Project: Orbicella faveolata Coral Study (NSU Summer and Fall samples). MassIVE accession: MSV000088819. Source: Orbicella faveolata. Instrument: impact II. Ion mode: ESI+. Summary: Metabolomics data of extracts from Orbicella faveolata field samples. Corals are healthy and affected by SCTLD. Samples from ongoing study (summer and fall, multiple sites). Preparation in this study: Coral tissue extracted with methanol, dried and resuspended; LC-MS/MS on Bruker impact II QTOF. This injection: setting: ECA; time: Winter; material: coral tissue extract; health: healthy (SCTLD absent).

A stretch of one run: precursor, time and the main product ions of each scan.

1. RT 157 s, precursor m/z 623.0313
data <- data.frame(mz = c(269.9372, 289.9438, 290.9249, 331.9525, 351.9586, 393.9705, 413.9777, 415.9752, 455.9901, 475.9929, 477.9874, 540.0057, 558.0178, 623.0314),
  intensity = c(11, 13, 12, 27, 15, 44, 24, 15, 25, 31, 38, 70, 29, 100))

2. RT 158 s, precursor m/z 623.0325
data <- data.frame(mz = c(269.9362, 289.9451, 331.9543, 351.9605, 393.9706, 413.9779, 415.9719, 455.9879, 457.9866, 475.9942, 477.9891, 540.0059, 558.0167, 623.0302),
  intensity = c(16, 25, 31, 20, 47, 37, 26, 31, 15, 41, 50, 76, 31, 100))

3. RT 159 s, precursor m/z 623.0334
data <- data.frame(mz = c(269.9363, 289.9431, 291.9377, 331.9529, 351.9603, 393.9710, 413.9777, 415.9748, 455.9893, 475.9934, 477.9894, 540.0069, 558.0170, 623.0309),
  intensity = c(15, 15, 16, 30, 16, 41, 27, 28, 28, 37, 49, 77, 31, 100))

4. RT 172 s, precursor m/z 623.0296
data <- data.frame(mz = c(125.9910, 289.9432, 290.9280, 331.9543, 351.9599, 393.9699, 413.9763, 415.9731, 455.9883, 475.9952, 477.9897, 540.0052, 558.0170, 623.0297),
  intensity = c(14, 17, 12, 24, 18, 34, 23, 23, 29, 29, 34, 67, 24, 100))

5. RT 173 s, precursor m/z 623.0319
data <- data.frame(mz = c(287.9479, 289.9434, 291.9392, 331.9538, 351.9624, 393.9718, 413.9786, 415.9727, 455.9888, 475.9943, 477.9906, 540.0069, 558.0173, 623.0321),
  intensity = c(11, 19, 12, 32, 15, 43, 28, 19, 33, 27, 38, 71, 29, 100))

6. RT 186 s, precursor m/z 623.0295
data <- data.frame(mz = c(125.9920, 289.9439, 291.9387, 331.9538, 351.9599, 393.9711, 413.9769, 415.9730, 455.9888, 475.9944, 477.9909, 540.0056, 558.0153, 623.0312),
  intensity = c(15, 20, 12, 30, 23, 41, 27, 21, 27, 32, 44, 76, 27, 100))

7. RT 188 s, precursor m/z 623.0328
data <- data.frame(mz = c(269.9365, 289.9447, 329.9579, 331.9535, 351.9613, 393.9719, 413.9789, 415.9732, 455.9873, 475.9940, 477.9908, 540.0061, 558.0178, 623.0306),
  intensity = c(15, 17, 11, 25, 17, 44, 27, 22, 24, 29, 39, 76, 23, 100))

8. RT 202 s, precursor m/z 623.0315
data <- data.frame(mz = c(269.9355, 289.9434, 290.9273, 331.9546, 351.9598, 393.9700, 413.9763, 415.9729, 455.9863, 475.9933, 477.9893, 540.0064, 558.0146, 623.0311),
  intensity = c(15, 17, 13, 22, 18, 42, 26, 18, 33, 27, 39, 73, 35, 100))

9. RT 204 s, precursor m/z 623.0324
data <- data.frame(mz = c(269.9382, 289.9434, 331.9553, 351.9601, 373.9644, 393.9700, 413.9766, 415.9742, 455.9877, 475.9955, 477.9901, 540.0069, 558.0188, 623.0314),
  intensity = c(15, 17, 28, 18, 13, 42, 26, 23, 25, 30, 45, 77, 28, 100))

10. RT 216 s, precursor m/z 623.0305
data <- data.frame(mz = c(289.9442, 291.9396, 329.9569, 331.9533, 351.9601, 393.9711, 413.9770, 415.9727, 455.9879, 475.9939, 477.9900, 540.0067, 558.0168, 623.0316),
  intensity = c(15, 15, 15, 23, 18, 43, 26, 20, 23, 29, 46, 76, 28, 100))

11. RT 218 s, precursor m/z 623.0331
data <- data.frame(mz = c(125.9915, 269.9377, 289.9430, 331.9526, 351.9609, 393.9700, 413.9786, 415.9729, 455.9881, 475.9939, 477.9895, 540.0056, 558.0164, 623.0319),
  intensity = c(12, 16, 22, 31, 17, 40, 17, 21, 30, 29, 41, 70, 26, 100))

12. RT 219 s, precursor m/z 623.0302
data <- data.frame(mz = c(125.9909, 289.9424, 290.9267, 331.9532, 351.9595, 393.9708, 413.9779, 415.9736, 455.9888, 475.9933, 477.9899, 540.0067, 558.0184, 623.0305),
  intensity = c(10, 15, 12, 23, 13, 39, 25, 19, 26, 27, 44, 68, 25, 100))

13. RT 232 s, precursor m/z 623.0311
data <- data.frame(mz = c(269.9365, 290.9270, 329.9583, 331.9539, 351.9600, 393.9698, 413.9760, 415.9748, 455.9874, 475.9934, 477.9905, 540.0069, 558.0188, 623.0306),
  intensity = c(16, 13, 13, 23, 15, 40, 23, 23, 27, 27, 38, 72, 23, 100))

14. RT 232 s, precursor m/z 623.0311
data <- data.frame(mz = c(269.9372, 287.9467, 289.9435, 331.9539, 351.9598, 393.9709, 413.9761, 415.9748, 455.9872, 475.9959, 477.9900, 540.0060, 558.0165, 623.0310),
  intensity = c(13, 11, 16, 22, 15, 42, 20, 18, 24, 26, 35, 66, 29, 100))

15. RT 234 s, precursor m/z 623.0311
data <- data.frame(mz = c(125.9910, 269.9367, 289.9443, 331.9542, 351.9604, 393.9710, 413.9772, 415.9748, 455.9870, 475.9930, 477.9895, 540.0068, 558.0191, 623.0311),
  intensity = c(16, 16, 14, 28, 16, 40, 20, 23, 24, 27, 41, 72, 24, 100))

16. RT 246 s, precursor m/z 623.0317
data <- data.frame(mz = c(125.9916, 287.9459, 289.9442, 331.9542, 351.9602, 393.9704, 413.9762, 415.9743, 455.9876, 475.9944, 477.9904, 540.0067, 558.0143, 623.0311),
  intensity = c(13, 11, 20, 28, 21, 43, 28, 21, 28, 39, 47, 81, 27, 100))

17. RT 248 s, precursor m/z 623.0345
data <- data.frame(mz = c(269.9366, 287.9466, 289.9436, 331.9533, 351.9596, 393.9707, 413.9761, 415.9721, 455.9884, 475.9950, 477.9909, 540.0067, 558.0163, 623.0317),
  intensity = c(12, 13, 15, 24, 16, 46, 21, 19, 24, 28, 41, 79, 25, 100))

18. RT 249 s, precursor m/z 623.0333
data <- data.frame(mz = c(125.9905, 269.9362, 289.9437, 331.9533, 351.9594, 393.9694, 413.9768, 415.9727, 455.9873, 475.9948, 477.9880, 540.0062, 558.0168, 623.0317),
  intensity = c(11, 12, 14, 23, 16, 34, 19, 26, 25, 23, 34, 71, 24, 100))

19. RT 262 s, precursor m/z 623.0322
data <- data.frame(mz = c(125.9925, 289.9435, 290.9273, 331.9534, 351.9606, 393.9705, 413.9783, 415.9737, 455.9871, 475.9928, 477.9889, 540.0060, 558.0172, 623.0316),
  intensity = c(12, 24, 12, 23, 19, 39, 25, 27, 25, 34, 43, 83, 30, 100))

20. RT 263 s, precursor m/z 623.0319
data <- data.frame(mz = c(289.9433, 290.9273, 291.9395, 331.9538, 351.9607, 393.9711, 413.9749, 415.9721, 455.9866, 475.9921, 477.9895, 540.0063, 558.0186, 623.0310),
  intensity = c(18, 12, 12, 25, 16, 38, 28, 21, 25, 34, 41, 81, 29, 100))

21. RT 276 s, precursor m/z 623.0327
data <- data.frame(mz = c(269.9384, 289.9444, 331.9533, 351.9626, 393.9699, 413.9772, 415.9732, 455.9873, 475.9947, 477.9899, 540.0051, 541.0077, 558.0166, 623.0320),
  intensity = c(12, 19, 22, 13, 40, 24, 18, 27, 24, 42, 68, 12, 35, 100))

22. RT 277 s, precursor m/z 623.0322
data <- data.frame(mz = c(274.9321, 289.9424, 291.9407, 331.9537, 351.9600, 393.9705, 413.9764, 415.9716, 455.9879, 475.9936, 477.9879, 540.0062, 558.0142, 623.0310),
  intensity = c(10, 16, 12, 23, 11, 36, 29, 25, 29, 23, 34, 66, 24, 100))

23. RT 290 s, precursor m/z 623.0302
data <- data.frame(mz = c(125.9920, 269.9366, 289.9448, 331.9536, 351.9590, 393.9694, 413.9763, 415.9711, 455.9871, 475.9955, 477.9885, 540.0053, 558.0181, 623.0301),
  intensity = c(12, 12, 14, 20, 16, 37, 23, 21, 27, 23, 37, 70, 27, 100))

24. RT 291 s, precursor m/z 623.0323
data <- data.frame(mz = c(269.9379, 289.9427, 290.9265, 331.9540, 351.9596, 393.9701, 413.9764, 415.9716, 455.9888, 475.9950, 477.9893, 540.0086, 558.0153, 623.0319),
  intensity = c(12, 18, 13, 31, 17, 39, 25, 22, 25, 32, 45, 74, 24, 100))

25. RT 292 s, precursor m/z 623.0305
data <- data.frame(mz = c(289.9439, 331.9526, 333.9514, 351.9611, 353.9549, 393.9706, 413.9790, 415.9722, 455.9881, 475.9940, 477.9894, 540.0051, 558.0161, 623.0308),
  intensity = c(17, 25, 11, 15, 11, 42, 18, 19, 25, 35, 41, 77, 28, 100))

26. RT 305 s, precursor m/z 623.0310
data <- data.frame(mz = c(125.9919, 269.9368, 289.9452, 331.9544, 351.9588, 393.9701, 413.9792, 415.9731, 455.9873, 475.9931, 477.9888, 540.0073, 558.0176, 623.0313),
  intensity = c(15, 13, 14, 24, 16, 46, 21, 22, 28, 27, 41, 73, 27, 100))

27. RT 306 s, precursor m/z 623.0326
data <- data.frame(mz = c(125.9924, 289.9456, 331.9545, 351.9606, 353.9557, 393.9715, 413.9757, 415.9736, 455.9863, 475.9948, 477.9902, 540.0075, 558.0174, 623.0309),
  intensity = c(13, 16, 30, 17, 13, 39, 32, 26, 27, 34, 47, 73, 34, 100))

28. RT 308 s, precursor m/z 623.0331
data <- data.frame(mz = c(269.9369, 289.9430, 331.9553, 351.9593, 393.9695, 413.9770, 415.9721, 455.9874, 475.9936, 477.9894, 540.0054, 541.0095, 558.0153, 623.0300),
  intensity = c(16, 20, 33, 25, 38, 22, 18, 25, 28, 37, 66, 11, 26, 100))

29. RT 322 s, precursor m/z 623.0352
data <- data.frame(mz = c(125.9912, 269.9358, 289.9440, 331.9542, 351.9593, 393.9712, 413.9755, 415.9737, 455.9874, 475.9929, 477.9910, 540.0059, 558.0189, 623.0306),
  intensity = c(12, 13, 12, 37, 20, 51, 29, 20, 28, 28, 43, 75, 24, 100))

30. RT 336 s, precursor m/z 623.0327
data <- data.frame(mz = c(125.9918, 289.9445, 290.9297, 331.9557, 351.9599, 393.9704, 413.9771, 415.9763, 455.9893, 475.9947, 477.9906, 540.0076, 558.0167, 623.0313),
  intensity = c(12, 19, 12, 23, 15, 41, 19, 16, 22, 26, 46, 79, 32, 100))

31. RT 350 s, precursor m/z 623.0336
data <- data.frame(mz = c(289.9425, 290.9272, 331.9537, 349.9642, 351.9580, 393.9718, 413.9764, 415.9727, 455.9875, 475.9936, 477.9884, 540.0055, 558.0168, 623.0308),
  intensity = c(14, 11, 23, 11, 12, 29, 26, 20, 22, 27, 32, 70, 27, 100))

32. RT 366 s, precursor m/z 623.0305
data <- data.frame(mz = c(287.9476, 289.9430, 331.9531, 351.9599, 393.9707, 413.9772, 415.9748, 455.9863, 475.9944, 477.9906, 540.0052, 558.0164, 623.0312),
  intensity = c(11, 11, 25, 19, 43, 23, 19, 24, 33, 39, 72, 25, 100))

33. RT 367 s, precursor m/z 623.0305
data <- data.frame(mz = c(125.9908, 289.9431, 290.9279, 331.9548, 351.9588, 393.9716, 413.9767, 415.9749, 455.9864, 475.9938, 477.9905, 540.0046, 558.0140, 623.0303),
  intensity = c(12, 16, 14, 26, 23, 38, 30, 20, 25, 30, 41, 78, 26, 100))

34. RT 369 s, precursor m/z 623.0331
data <- data.frame(mz = c(125.9918, 269.9370, 289.9424, 331.9543, 351.9620, 393.9712, 413.9762, 415.9723, 455.9880, 475.9953, 477.9910, 540.0050, 558.0181, 623.0303),
  intensity = c(13, 14, 20, 27, 15, 34, 23, 17, 23, 24, 37, 74, 23, 100))

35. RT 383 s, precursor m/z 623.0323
data <- data.frame(mz = c(125.9916, 269.9377, 289.9427, 329.9597, 331.9547, 351.9594, 393.9693, 413.9769, 455.9874, 475.9932, 477.9898, 540.0062, 558.0155, 623.0309),
  intensity = c(11, 13, 15, 12, 20, 19, 44, 22, 26, 27, 38, 75, 24, 100))

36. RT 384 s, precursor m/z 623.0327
data <- data.frame(mz = c(274.9318, 287.9482, 289.9426, 331.9539, 351.9586, 393.9699, 413.9776, 415.9737, 455.9864, 475.9937, 477.9904, 540.0057, 558.0180, 623.0302),
  intensity = c(12, 14, 21, 26, 13, 41, 21, 24, 24, 32, 35, 79, 31, 100))

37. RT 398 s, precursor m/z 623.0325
data <- data.frame(mz = c(269.9374, 289.9440, 331.9556, 351.9607, 393.9718, 413.9773, 415.9727, 455.9895, 457.9843, 475.9964, 477.9906, 540.0084, 558.0211, 623.0311),
  intensity = c(17, 22, 26, 19, 46, 25, 20, 37, 14, 29, 38, 77, 32, 100))

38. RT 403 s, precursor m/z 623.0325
data <- data.frame(mz = c(125.9921, 291.9417, 331.9539, 333.9491, 351.9598, 393.9725, 413.9760, 415.9723, 455.9890, 475.9960, 477.9904, 540.0067, 558.0159, 623.0316),
  intensity = c(12, 12, 25, 11, 14, 38, 26, 22, 29, 31, 39, 79, 27, 100))

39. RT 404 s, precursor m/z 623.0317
data <- data.frame(mz = c(289.9437, 290.9267, 331.9553, 351.9600, 393.9706, 413.9774, 415.9714, 455.9884, 475.9946, 477.9890, 540.0055, 558.0161, 623.0306),
  intensity = c(24, 10, 25, 20, 40, 28, 17, 24, 27, 46, 69, 24, 100))

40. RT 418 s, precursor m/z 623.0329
data <- data.frame(mz = c(125.9916, 289.9426, 291.9372, 331.9538, 351.9590, 393.9702, 413.9751, 415.9733, 455.9865, 475.9927, 477.9908, 540.0057, 558.0135, 623.0297),
  intensity = c(24, 19, 15, 30, 24, 42, 31, 26, 30, 41, 51, 98, 32, 100))

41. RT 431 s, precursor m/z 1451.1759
data <- data.frame(mz = c(1441.8369, 1445.1732, 1445.5061, 1445.8345, 1446.4987, 1446.8275, 1447.1622, 1447.4952, 1447.8235, 1448.1597, 1448.4944, 1448.8278, 1449.1549, 1451.1763),
  intensity = c(9, 12, 9, 11, 7, 14, 27, 38, 31, 25, 24, 12, 8, 100))

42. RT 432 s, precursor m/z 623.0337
data <- data.frame(mz = c(125.9916, 289.9437, 329.9576, 331.9553, 351.9619, 393.9704, 413.9770, 415.9734, 455.9866, 475.9935, 477.9896, 540.0060, 558.0180, 623.0324),
  intensity = c(14, 21, 17, 22, 22, 43, 23, 26, 27, 37, 50, 87, 34, 100))

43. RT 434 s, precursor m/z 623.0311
data <- data.frame(mz = c(269.9369, 287.9489, 289.9424, 331.9546, 351.9597, 393.9708, 413.9743, 415.9730, 455.9862, 475.9963, 477.9900, 540.0065, 558.0189, 623.0309),
  intensity = c(13, 12, 16, 27, 18, 48, 16, 20, 24, 24, 39, 81, 27, 100))

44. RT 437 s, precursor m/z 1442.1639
data <- data.frame(mz = c(120.0809, 136.0760, 1435.8239, 1436.1632, 1439.2174, 1442.1666),
  intensity = c(4, 7, 6, 8, 8, 100))

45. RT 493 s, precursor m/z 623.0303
data <- data.frame(mz = c(125.9915, 269.9377, 289.9449, 331.9543, 351.9606, 393.9704, 413.9779, 415.9723, 455.9882, 475.9936, 477.9904, 540.0065, 558.0165, 623.0309),
  intensity = c(16, 13, 16, 20, 17, 43, 23, 21, 22, 33, 47, 82, 24, 100))

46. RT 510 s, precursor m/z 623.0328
data <- data.frame(mz = c(125.9912, 289.9445, 290.9285, 331.9538, 351.9593, 393.9703, 413.9758, 415.9722, 455.9896, 475.9926, 477.9890, 540.0062, 558.0154, 623.0312),
  intensity = c(11, 17, 11, 28, 16, 35, 19, 18, 20, 26, 33, 62, 23, 100))

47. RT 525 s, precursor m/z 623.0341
data <- data.frame(mz = c(289.9431, 331.9550, 351.9590, 393.9715, 413.9764, 415.9723, 455.9881, 475.9918, 477.9897, 540.0050, 558.0161, 623.0286),
  intensity = c(18, 25, 15, 39, 23, 21, 25, 31, 39, 77, 28, 100))

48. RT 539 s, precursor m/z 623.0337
data <- data.frame(mz = c(125.9914, 289.9441, 331.9535, 351.9596, 393.9706, 413.9772, 415.9722, 455.9869, 457.9852, 475.9935, 477.9904, 540.0064, 558.0157, 623.0307),
  intensity = c(15, 18, 21, 19, 35, 25, 16, 27, 13, 31, 37, 74, 28, 100))

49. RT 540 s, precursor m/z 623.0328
data <- data.frame(mz = c(125.9914, 331.9541, 333.9493, 393.9706, 413.9776, 415.9725, 455.9879, 475.9954, 477.9921, 540.0060, 558.0162, 623.0294),
  intensity = c(13, 26, 12, 32, 24, 23, 30, 29, 37, 72, 19, 100))

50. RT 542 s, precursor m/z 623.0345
data <- data.frame(mz = c(269.9372, 289.9448, 331.9532, 351.9594, 393.9702, 413.9773, 415.9729, 455.9869, 475.9920, 477.9872, 540.0051, 558.0155, 623.0305),
  intensity = c(20, 14, 29, 17, 39, 24, 15, 28, 26, 30, 78, 30, 100))

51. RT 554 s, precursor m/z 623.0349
data <- data.frame(mz = c(289.9442, 331.9554, 351.9618, 393.9721, 413.9796, 415.9727, 455.9894, 475.9955, 477.9896, 540.0065, 558.0153, 623.0309),
  intensity = c(20, 33, 15, 40, 23, 20, 27, 39, 46, 82, 32, 100))

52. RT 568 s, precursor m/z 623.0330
data <- data.frame(mz = c(125.9915, 269.9370, 289.9437, 331.9561, 351.9586, 393.9704, 413.9761, 415.9723, 455.9873, 475.9938, 477.9882, 540.0055, 558.0191, 623.0301),
  intensity = c(26, 17, 20, 37, 34, 45, 33, 23, 32, 37, 47, 81, 30, 100))

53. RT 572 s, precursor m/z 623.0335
data <- data.frame(mz = c(125.9911, 287.9474, 289.9445, 329.9604, 331.9547, 393.9716, 413.9779, 415.9729, 455.9878, 475.9934, 477.9898, 540.0072, 558.0157, 623.0299),
  intensity = c(12, 12, 12, 12, 18, 37, 25, 22, 24, 28, 39, 65, 23, 100))

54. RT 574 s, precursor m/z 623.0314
data <- data.frame(mz = c(125.9913, 289.9429, 331.9532, 351.9585, 393.9701, 413.9756, 415.9732, 455.9873, 475.9936, 477.9899, 540.0051, 558.0146, 623.0311),
  intensity = c(11, 18, 25, 14, 36, 22, 22, 29, 29, 42, 73, 28, 100))

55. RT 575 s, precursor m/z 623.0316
data <- data.frame(mz = c(125.9911, 289.9437, 331.9539, 351.9590, 393.9718, 413.9777, 415.9736, 455.9851, 475.9926, 477.9893, 540.0045, 558.0153, 623.0306),
  intensity = c(16, 16, 25, 20, 38, 23, 18, 21, 33, 34, 81, 25, 100))

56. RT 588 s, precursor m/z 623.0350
data <- data.frame(mz = c(125.9905, 269.9374, 289.9429, 331.9533, 351.9592, 393.9706, 413.9760, 415.9724, 455.9867, 475.9932, 477.9925, 540.0064, 558.0186, 623.0295),
  intensity = c(10, 10, 16, 25, 12, 33, 20, 25, 18, 28, 29, 67, 22, 100))

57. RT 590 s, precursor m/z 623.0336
data <- data.frame(mz = c(269.9370, 331.9538, 351.9589, 393.9710, 413.9755, 415.9727, 455.9862, 475.9940, 477.9889, 540.0048, 558.0179, 623.0292),
  intensity = c(12, 24, 12, 31, 16, 15, 24, 34, 41, 70, 25, 100))

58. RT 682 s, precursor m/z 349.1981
data <- data.frame(mz = c(91.0542, 95.0857, 105.0702, 119.0851, 131.0856, 133.1003, 145.1006, 159.1179, 173.1321, 175.1484, 215.1783, 229.1933, 257.1905, 349.1980),
  intensity = c(10, 5, 7, 6, 8, 6, 8, 6, 7, 6, 12, 5, 11, 100))

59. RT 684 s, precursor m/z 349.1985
data <- data.frame(mz = c(91.0541, 93.0694, 95.0851, 119.0857, 131.0854, 133.1002, 145.1018, 159.1167, 173.1322, 215.1788, 229.1941, 239.1799, 257.1898, 349.1979),
  intensity = c(7, 8, 6, 8, 7, 7, 8, 7, 7, 11, 6, 6, 14, 100))

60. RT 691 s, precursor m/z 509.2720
data <- data.frame(mz = c(104.1070, 132.1019, 509.2707),
  intensity = c(15, 4, 100))
